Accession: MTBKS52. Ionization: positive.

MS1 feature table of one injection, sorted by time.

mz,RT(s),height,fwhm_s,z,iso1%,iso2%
183.967,907,1.6e1,5,-,-,-
494.827,907,1.3e1,4,-,-,-
113.520,907,1.3e1,4,-,-,-
508.501,908,2.9e1,7,-,-,-
241.891,908,2.1e1,4,-,-,-
105.959,908,6.1e0,5,-,-,-
634.645,908,2.3e1,3,-,-,-
498.508,908,1.5e1,3,-,-,-
539.197,908,1.3e1,3,-,-,-
505.287,908,8.1e0,4,-,-,-
313.283,909,3.3e1,11,-,-,-
100.961,909,2.6e1,18,-,-,-
125.976,909,1.0e1,3,-,-,-
541.540,909,7.7e0,4,-,-,-
110.020,909,2.6e1,29,-,-,-
592.591,909,2.3e1,6,-,-,-
927.236,909,1.3e1,5,-,-,-
185.996,909,1.1e1,4,-,-,-
241.895,910,2.6e1,6,-,-,-
510.506,910,2.4e1,8,-,-,-
313.910,910,2.3e1,8,-,-,-
113.968,910,1.8e1,6,-,-,-
652.684,910,8.1e0,4,-,-,-
381.219,910,5.1e0,5,-,-,-
137.968,910,1.8e1,3,-,-,-
114.018,911,3.1e1,18,-,-,-
102.128,911,1.7e1,5,-,-,-
178.991,911,1.2e1,4,-,-,-
702.699,911,1.2e1,6,-,-,-
101.012,911,3.2e1,13,-,-,-
244.892,911,2.3e1,6,-,-,-
606.592,911,2.2e1,4,-,-,-
596.620,911,2.1e1,7,-,-,-
156.996,911,1.6e1,7,-,-,-
537.537,911,1.4e1,4,-,-,-
140.961,911,1.2e1,4,-,-,-
508.285,911,7.1e0,4,-,-,-
165.994,912,3.6e1,5,-,-,-
524.540,912,2.2e1,6,-,-,-
498.520,912,1.7e1,7,-,-,-
553.585,912,1.3e1,5,-,-,-
167.993,912,1.3e1,11,-,-,-
536.519,913,2.4e1,9,-,-,-
338.352,913,2.3e1,3,-,-,-
538.543,913,3.0e1,9,-,-,-
554.565,913,2.4e1,4,-,-,-
526.539,913,1.9e1,3,-,-,-
623.639,913,1.3e1,4,-,-,-
171.154,913,7.1e0,3,-,-,-
102.511,914,1.7e1,8,-,-,-
650.668,914,1.6e1,3,-,-,-
101.965,914,1.3e1,4,-,-,-
549.522,914,9.1e0,5,-,-,-
146.986,914,2.4e1,6,-,-,-
582.613,914,2.3e1,4,-,-,-
664.685,914,1.4e1,6,-,-,-
662.686,914,1.3e1,4,-,-,-
456.474,914,1.0e1,4,-,-,-
565.563,915,1.9e1,11,-,-,-
602.574,915,1.7e1,8,-,-,-
635.623,915,1.3e1,3,-,-,-
170.099,915,7.1e0,4,-,-,-
601.586,915,6.2e0,4,-,-,-
507.274,915,3.9e1,12,-,-,-
142.993,915,3.6e1,8,-,-,-
636.640,915,2.1e1,7,-,-,-
494.483,915,1.8e1,4,-,-,-
182.197,915,1.2e1,11,-,-,-
595.607,915,1.2e1,4,-,-,-
369.304,915,8.1e0,4,-,-,-
564.560,916,2.8e1,10,-,-,-
111.774,916,1.0e1,5,-,-,-
453.790,916,3.6e1,6,-,-,-
146.982,916,3.1e1,20,-,-,-
534.513,916,2.9e1,7,-,-,-
110.021,916,2.7e1,16,-,-,-
618.607,916,1.9e1,3,-,-,-
158.956,916,9.1e0,5,-,-,-
125.974,916,8.6e0,2,-,-,-
256.919,917,2.7e1,5,-,-,-
578.583,917,2.2e1,6,-,-,-
560.526,917,1.9e1,5,-,-,-
616.581,917,1.7e1,4,-,-,-
128.956,917,7.0e0,6,-,-,-
286.918,918,2.8e1,5,-,-,-
566.586,918,2.5e1,3,-,-,-
704.736,918,7.1e0,6,-,-,-
536.523,918,2.3e1,6,-,-,-
512.536,918,2.3e1,7,-,-,-
539.547,918,1.2e1,4,-,-,-
670.665,918,1.1e1,3,-,-,-
634.642,919,2.4e1,4,-,-,-
660.646,919,1.8e1,6,-,-,-
302.905,919,1.1e1,6,-,-,-
561.145,919,6.1e0,4,-,-,-
522.515,919,2.8e1,5,-,-,-
508.287,919,1.2e1,4,-,-,-
579.581,920,1.2e1,6,-,-,-
355.286,920,7.1e0,6,-,-,-
111.416,920,6.1e0,4,-,-,-
578.566,920,3.5e1,4,-,-,-
101.011,920,3.2e1,11,-,-,-
562.543,920,2.8e1,6,-,-,-
102.507,920,7.8e0,12,-,-,-
575.542,920,7.1e0,5,-,-,-
157.090,920,7.1e0,9,-,-,-
548.521,921,3.1e1,6,-,-,-
554.573,921,2.8e1,8,-,-,-
607.602,921,2.5e1,4,-,-,-
470.482,921,1.1e1,6,-,-,-
540.566,921,2.6e1,11,-,-,-
586.540,921,1.5e1,9,-,-,-
619.599,921,1.4e1,3,-,-,-
246.895,921,8.1e0,5,-,-,-
171.150,921,8.0e0,4,-,-,-
526.431,921,7.1e0,5,-,-,-
105.956,921,6.1e0,5,-,-,-
101.511,922,3.4e1,21,-,-,-
338.353,922,2.8e1,4,-,-,-
604.592,922,2.2e1,3,-,-,-
286.916,922,2.0e1,7,-,-,-
614.571,922,1.8e1,4,-,-,-
616.589,922,1.7e1,4,-,-,-
112.420,922,8.1e0,4,-,-,-
576.556,922,2.4e1,3,-,-,-
582.613,922,2.1e1,5,-,-,-
620.605,922,2.0e1,4,1,64,-
630.607,922,2.0e1,6,-,-,-
158.971,922,1.8e1,2,-,-,-
600.558,922,1.7e1,5,-,-,-
617.592,922,1.3e1,5,-,-,-
679.685,922,9.6e0,3,-,-,-
453.800,923,2.6e1,5,-,-,-
683.621,923,7.1e0,4,-,-,-
138.980,923,3.4e1,5,-,-,-
618.599,923,2.9e1,6,-,-,-
552.562,923,2.7e1,3,-,-,-
522.507,923,2.3e1,4,-,-,-
578.563,924,3.7e1,5,-,-,-
538.532,924,2.7e1,4,-,-,-
338.345,924,2.5e1,3,-,-,-
591.577,924,1.8e1,5,-,-,-
512.522,924,1.7e1,4,-,-,-
145.961,924,3.4e1,9,-,-,-
654.613,924,9.1e0,6,-,-,-
170.092,924,8.1e0,3,-,-,-
524.522,925,2.8e1,11,-,-,-
656.622,925,1.6e1,4,-,-,-
100.960,925,1.3e1,4,-,-,-
154.969,925,7.1e0,3,-,-,-
180.969,925,4.1e0,5,-,-,-
510.514,925,2.7e1,4,-,-,-
622.623,925,2.5e1,4,-,-,-
494.472,925,1.6e1,3,-,-,-
102.130,926,2.2e1,6,-,-,-
605.586,926,2.1e1,5,-,-,-
241.896,926,1.9e1,6,-,-,-
579.579,926,1.8e1,6,-,-,-
113.518,926,1.3e1,10,-,-,-
256.922,926,1.3e1,6,-,-,-
573.518,926,1.1e1,3,-,-,-
183.962,926,1.0e1,10,-,-,-
653.685,926,8.4e0,5,-,-,-
526.536,926,2.9e1,2,-,-,-
692.678,926,1.9e1,5,-,-,-
482.474,926,1.9e1,4,-,-,-
532.487,926,1.8e1,2,-,-,-
715.203,926,1.8e1,6,-,-,-
215.897,926,7.6e0,3,-,-,-
109.518,926,6.1e0,4,-,-,-
549.517,927,1.7e1,7,-,-,-
619.613,927,1.7e1,5,-,-,-
660.630,927,1.4e1,4,-,-,-
539.529,927,1.2e1,6,-,-,-
313.284,928,2.2e1,6,-,-,-
577.552,929,2.1e1,6,-,-,-
650.669,929,2.1e1,7,-,-,-
525.533,929,1.5e1,8,-,-,-
570.602,929,1.3e1,5,-,-,-
555.585,929,1.1e1,9,-,-,-
273.179,929,9.2e0,5,-,-,-
679.693,929,8.1e0,2,-,-,-
146.982,929,2.5e1,4,-,-,-
510.507,929,2.4e1,2,-,-,-
546.519,929,1.8e1,4,-,-,-
137.970,929,9.1e0,6,-,-,-
304.891,929,6.1e0,4,-,-,-
580.593,930,3.5e1,4,-,-,-
566.570,930,3.1e1,3,-,-,-
660.645,930,2.2e1,4,-,-,-
565.556,930,2.0e1,8,-,-,-
628.593,930,1.4e1,2,-,-,-
514.543,930,1.3e1,6,-,-,-
140.955,930,8.4e0,3,-,-,-
112.084,930,8.1e0,4,-,-,-
284.915,930,3.8e1,8,-,-,-
523.510,930,1.6e1,3,-,-,-
158.967,930,1.5e1,4,-,-,-
592.587,931,3.7e1,4,-,-,-
512.517,931,1.9e1,2,-,-,-
103.960,931,1.8e1,28,-,-,-
157.088,931,1.1e1,5,-,-,-
677.715,931,9.1e0,7,-,-,-
529.553,931,5.1e0,5,-,-,-
594.601,931,3.4e1,7,-,-,-
538.537,931,3.2e1,4,-,-,-
574.532,931,3.0e1,6,-,-,-
286.912,931,2.4e1,5,-,-,-
624.656,931,2.1e1,7,-,-,-
572.534,931,1.2e1,4,-,-,-
165.995,932,3.4e1,11,-,-,-
634.623,932,3.2e1,3,-,-,-
554.579,932,2.4e1,4,-,-,-
672.652,932,1.6e1,8,-,-,-
671.638,932,9.1e0,3,-,-,-
124.086,932,9.1e0,3,-,-,-
188.988,932,7.1e0,4,-,-,-
667.708,932,5.2e0,7,-,-,-
688.675,932,1.7e1,4,-,-,-
182.194,932,1.3e1,4,-,-,-
717.202,932,1.3e1,3,-,-,-
167.996,932,1.1e1,7,-,-,-
636.656,933,2.4e1,4,-,-,-
537.532,933,2.1e1,5,-,-,-
576.564,933,3.3e1,9,-,-,-
590.567,933,3.0e1,5,1,59,-
635.651,933,2.0e1,4,-,-,-
112.091,933,1.0e1,4,-,-,-
624.634,934,2.1e1,4,-,-,-
693.670,934,1.3e1,4,-,-,-
663.671,934,1.3e1,5,-,-,-
492.473,934,1.0e1,3,-,-,-
470.498,934,1.0e1,4,-,-,-
495.492,934,8.1e0,4,-,-,-
538.549,934,3.2e1,3,-,-,-
510.504,934,2.6e1,5,-,-,-
534.519,934,2.1e1,4,-,-,-
508.493,935,2.0e1,5,-,-,-
647.625,935,1.5e1,3,-,-,-
100.964,935,1.4e1,4,-,-,-
521.483,935,1.3e1,6,-,-,-
628.576,935,1.2e1,5,-,-,-
684.662,935,1.1e1,4,-,-,-
561.542,935,1.0e1,7,-,-,-
544.503,935,7.1e0,7,-,-,-
590.581,935,3.2e1,3,-,-,-
101.011,935,2.4e1,16,-,-,-
558.499,935,1.2e1,8,-,-,-
726.710,935,8.1e0,5,-,-,-
131.532,935,6.1e0,4,-,-,-
574.539,936,3.2e1,6,-,-,-
594.595,936,3.0e1,3,-,-,-
507.286,936,2.1e1,6,-,-,-
678.700,936,1.9e1,9,-,-,-
619.614,936,1.5e1,5,-,-,-
552.560,936,3.8e1,7,-,-,-
664.686,936,2.2e1,8,-,-,-
145.964,937,3.2e1,6,-,-,-
638.654,937,2.3e1,4,-,-,-
630.601,937,2.0e1,8,-,-,-
528.548,937,1.4e1,6,-,-,-
569.598,937,1.4e1,6,-,-,-
643.596,937,1.2e1,5,-,-,-
550.544,937,3.8e1,9,-,-,-
522.515,937,3.4e1,8,-,-,-
619.591,937,1.8e1,5,-,-,-
655.614,937,8.1e0,5,-,-,-
668.608,937,8.1e0,3,-,-,-
153.129,937,5.1e0,4,-,-,-
526.548,938,2.8e1,8,-,-,-
539.537,938,1.9e1,7,-,-,-
600.566,938,1.7e1,12,-,-,-
114.015,938,1.5e1,8,-,-,-
470.483,938,1.2e1,5,-,-,-
524.523,938,3.8e1,12,-,-,-
540.550,938,3.7e1,7,-,-,-
594.605,938,3.4e1,12,-,-,-
565.575,938,2.3e1,5,-,-,-
603.575,938,1.3e1,7,-,-,-
170.106,938,9.1e0,4,-,-,-
464.423,938,9.1e0,4,-,-,-
158.966,939,1.3e1,5,-,-,-
217.110,939,9.1e0,8,-,-,-
607.610,939,2.1e1,6,-,-,-
744.755,939,1.3e1,5,-,-,-
582.610,940,2.8e1,5,-,-,-
588.552,940,2.6e1,10,-,-,-
644.618,940,2.4e1,6,-,-,-
633.618,940,2.2e1,8,-,-,-
628.583,940,2.1e1,3,-,-,-
688.700,940,1.8e1,6,-,-,-
105.958,940,7.1e0,5,-,-,-
407.336,940,2.0e1,4,-,-,-
631.606,940,1.9e1,3,-,-,-
563.546,940,1.7e1,5,-,-,-
684.658,940,1.6e1,6,-,-,-
613.524,940,1.1e1,4,-,-,-
340.363,940,9.1e0,5,-,-,-
602.585,941,3.1e1,5,-,-,-
482.484,941,1.8e1,4,-,-,-
186.984,941,3.3e1,5,-,-,-
508.497,941,2.2e1,7,-,-,-
553.549,942,2.4e1,3,-,-,-
138.982,942,2.3e1,6,-,-,-
643.630,942,1.3e1,4,-,-,-
673.655,942,1.3e1,6,-,-,-
684.640,942,1.2e1,4,-,-,-
615.579,942,1.2e1,6,-,-,-
102.510,942,1.0e1,6,-,-,-
572.517,942,1.3e1,3,-,-,-
661.648,942,1.2e1,6,-,-,-
687.662,942,1.1e1,5,-,-,-
497.484,943,1.1e1,8,-,-,-
655.590,943,1.0e1,4,-,-,-
137.970,943,9.1e0,4,-,-,-
650.660,943,3.3e1,7,-,-,-
145.961,944,3.5e1,4,-,-,-
662.643,944,2.4e1,5,-,-,-
638.675,944,2.0e1,5,-,-,-
649.658,944,1.9e1,4,-,-,-
523.500,944,1.3e1,5,-,-,-
928.252,944,1.3e1,6,-,-,-
525.532,944,1.2e1,4,-,-,-
510.503,944,2.8e1,2,-,-,-
927.271,944,2.2e1,5,-,-,-
182.195,944,1.8e1,4,-,-,-
601.549,944,1.4e1,12,-,-,-
407.340,944,1.3e1,6,-,-,-
117.960,944,1.1e1,7,-,-,-
514.531,944,1.0e1,7,-,-,-
550.535,945,3.8e1,13,-,-,-
602.562,945,2.9e1,6,-,-,-
630.591,945,2.6e1,4,-,-,-
509.495,945,1.7e1,5,-,-,-
595.593,945,1.7e1,5,-,-,-
286.914,945,1.3e1,4,-,-,-
604.583,945,3.7e1,7,-,-,-
146.986,945,2.9e1,17,-,-,-
609.623,945,2.3e1,5,-,-,-
507.278,945,2.1e1,2,-,-,-
115.967,945,1.8e1,9,-,-,-
110.020,945,1.7e1,5,-,-,-
657.606,945,9.4e0,5,-,-,-
548.526,946,3.0e1,11,-,-,-
658.646,946,2.7e1,7,-,-,-
542.567,946,1.6e1,5,-,-,-
301.150,946,1.3e1,3,-,-,-
526.546,946,3.8e1,7,-,-,-
142.995,946,2.2e1,4,-,-,-
555.593,946,1.7e1,4,-,-,-
570.601,946,1.5e1,4,-,-,-
228.200,946,1.3e1,6,-,-,-
634.632,947,3.3e1,8,-,-,-
603.555,947,2.2e1,6,-,-,-
614.550,947,2.1e1,7,-,-,-
560.536,947,2.6e1,6,-,-,-
648.654,947,2.4e1,5,-,-,-
704.705,947,1.3e1,8,-,-,-
246.889,947,9.1e0,4,-,-,-
171.148,947,6.1e0,6,-,-,-
395.232,948,3.8e1,4,-,-,-
536.528,948,3.2e1,5,-,-,-
616.579,948,2.9e1,5,-,-,-
605.587,948,2.4e1,9,-,-,-
506.482,948,1.7e1,5,-,-,-
642.614,948,1.6e1,3,-,-,-
598.624,948,1.3e1,2,-,-,-
494.821,948,1.2e1,3,-,-,-
703.700,948,1.2e1,5,-,-,-
145.957,948,2.1e1,13,-,-,-
569.592,948,2.1e1,8,-,-,-
518.460,948,1.5e1,5,-,-,-
102.087,948,1.0e1,2,-,-,-
618.598,949,3.7e1,10,1,57,-
622.635,949,3.2e1,6,-,-,-
660.649,949,3.1e1,8,-,-,-
284.917,949,2.2e1,4,-,-,-
928.237,949,1.5e1,3,-,-,-
157.087,949,1.3e1,5,-,-,-
100.958,949,1.2e1,4,-,-,-
698.657,949,1.1e1,3,-,-,-
585.626,949,6.5e0,3,-,-,-
112.086,949,6.7e0,3,-,-,-
540.548,950,3.3e1,8,-,-,-
636.652,950,2.8e1,5,-,-,-
624.642,950,2.8e1,5,-,-,-
662.661,950,2.7e1,7,1,63,-
659.635,950,1.8e1,8,-,-,-
138.982,950,1.1e1,3,-,-,-
654.688,950,1.0e1,5,-,-,-
170.104,950,8.1e0,7,-,-,-
245.888,950,2.7e1,4,-,-,-
724.657,950,1.5e1,6,-,-,-
407.329,950,1.2e1,5,-,-,-
621.613,951,2.9e1,6,-,-,-
537.532,951,2.2e1,6,-,-,-
645.631,951,1.7e1,5,-,-,-
301.154,951,1.2e1,4,-,-,-
149.022,951,7.1e0,3,-,-,-
186.987,951,3.4e1,8,-,-,-
